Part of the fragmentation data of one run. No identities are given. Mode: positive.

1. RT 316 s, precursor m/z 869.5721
major, >10%:
184.074	675.545	869.567

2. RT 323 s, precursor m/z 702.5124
major, >10%:
184.074	185.077

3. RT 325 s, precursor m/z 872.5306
major, >10%:
184.073	678.505	872.533

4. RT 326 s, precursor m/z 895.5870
major, >10%:
184.073	701.557

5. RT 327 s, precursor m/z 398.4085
major, >10%:
59.063	340.360	398.408
minor, <10%:
380.383	380.424	381.375

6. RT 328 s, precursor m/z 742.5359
major, >10%:
184.072	601.488	742.527
minor, <10%:
263.205	337.227	341.308	393.294	395.318	548.521	599.514	601.532	627.542	682.549	683.399	683.438	740.162

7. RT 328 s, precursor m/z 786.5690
major, >10%:
184.073	601.519	728.522	786.563
minor, <10%:
627.530	645.543	768.556

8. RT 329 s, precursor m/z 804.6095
major, >10%:
184.074	786.592	804.605
minor, <10%:
185.076	195.035	325.271	327.298	337.281	339.289	351.290	353.301	363.294	365.305	521.408	615.533	644.416	645.490	645.529	663.493	663.527	704.527	705.524	746.547	760.470	761.474	786.492	786.521	787.552

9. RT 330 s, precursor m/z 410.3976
major, >10%:
71.087	113.133	149.023	167.034	392.424	393.232	393.322
minor, <10%:
57.073	73.070	100.115	195.039	261.150	279.149	279.172	320.347	350.267	375.373

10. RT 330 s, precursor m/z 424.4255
major, >10%:
59.063	424.426
minor, <10%:
239.153	322.314	406.408	407.349	407.386

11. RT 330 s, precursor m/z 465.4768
major, >10%:
100.113	270.317	271.319	430.376	465.476
minor, <10%:
165.091	166.100	237.233	448.348

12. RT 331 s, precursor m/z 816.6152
major, >10%:
184.074	339.290	363.290	627.526	781.539	799.549
minor, <10%:
337.272	365.306	625.512	626.524	758.568	763.532	798.589

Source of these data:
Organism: Homo sapiens
Sample: method: positive mode QTOF; material: cultured liver cells; strain: HepG2
Title: Metabolomics Workbench ST000665 - GNPS - Nonalcoholic fatty liver disease (NAFLD) Studies
